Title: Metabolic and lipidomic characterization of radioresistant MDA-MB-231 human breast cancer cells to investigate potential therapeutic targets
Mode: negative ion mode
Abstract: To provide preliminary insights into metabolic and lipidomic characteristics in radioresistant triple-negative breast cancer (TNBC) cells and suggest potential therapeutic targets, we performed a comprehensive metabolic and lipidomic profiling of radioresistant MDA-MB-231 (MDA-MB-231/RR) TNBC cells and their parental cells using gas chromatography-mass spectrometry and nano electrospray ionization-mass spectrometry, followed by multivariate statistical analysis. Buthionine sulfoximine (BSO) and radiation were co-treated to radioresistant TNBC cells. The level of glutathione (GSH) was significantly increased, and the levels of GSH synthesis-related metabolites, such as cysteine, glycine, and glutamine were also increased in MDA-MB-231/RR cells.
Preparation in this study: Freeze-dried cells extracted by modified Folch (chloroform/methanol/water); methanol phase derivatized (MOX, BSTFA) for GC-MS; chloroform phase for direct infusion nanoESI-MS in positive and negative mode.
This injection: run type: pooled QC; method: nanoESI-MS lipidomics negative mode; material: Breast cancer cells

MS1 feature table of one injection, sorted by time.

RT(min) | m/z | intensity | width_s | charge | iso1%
0.60 | 1043.3 | 2.8e3 | 12 | 1 | 72
0.60 | 807.0 | 4.9e3 | 8 | - | -
0.60 | 550.3 | 4.0e3 | 2 | - | -
0.60 | 885.1 | 3.5e3 | 2 | - | -
0.60 | 804.4 | 3.2e3 | 11 | - | -
0.60 | 1060.2 | 3.0e3 | 7 | - | -
0.60 | 889.6 | 2.8e3 | 5 | - | -
0.60 | 863.6 | 6.5e3 | 4 | - | -
0.60 | 1040.7 | 4.3e3 | 3 | - | -
0.60 | 1086.4 | 3.0e3 | 1 | - | -
0.61 | 583.5 | 6.2e3 | 3 | - | -
0.61 | 809.0 | 4.5e3 | 7 | - | -
0.61 | 630.2 | 4.5e3 | 4 | - | -
0.61 | 533.2 | 3.7e3 | 12 | - | -
0.61 | 844.5 | 3.2e3 | 9 | 1 | 78
0.61 | 654.8 | 3.0e3 | 3 | - | -
0.61 | 639.3 | 2.9e3 | 4 | - | -
0.61 | 582.5 | 7.2e3 | 8 | - | -
0.61 | 1066.2 | 4.5e3 | 8 | - | -
0.61 | 590.9 | 4.5e3 | 4 | - | -
0.61 | 599.9 | 3.9e3 | 10 | - | -
0.61 | 759.4 | 6.8e3 | 9 | - | -
0.61 | 606.9 | 5.8e3 | 8 | - | -
0.61 | 556.8 | 4.1e3 | 1 | - | -
0.61 | 507.0 | 2.9e3 | 6 | - | -
0.61 | 582.1 | 6.5e3 | 7 | - | -
0.61 | 722.5 | 4.4e3 | 4 | - | -
0.61 | 589.1 | 4.2e3 | 4 | - | -
0.61 | 762.3 | 4.1e3 | 9 | 1 | 64
0.61 | 766.6 | 3.6e3 | 10 | - | -
0.61 | 631.4 | 3.1e3 | 5 | - | -
0.61 | 605.9 | 3.1e3 | 4 | - | -
0.61 | 1065.7 | 3.1e3 | 1 | - | -
0.61 | 599.3 | 2.9e3 | 9 | - | -
0.61 | 1088.5 | 2.9e3 | 4 | 1 | 66
0.61 | 612.0 | 6.2e3 | 8 | - | -
0.61 | 534.5 | 5.4e3 | 1 | - | -
0.61 | 591.8 | 4.2e3 | 1 | - | -
0.61 | 1062.6 | 3.0e3 | 9 | - | -
0.62 | 887.6 | 7.0e3 | 3 | - | -
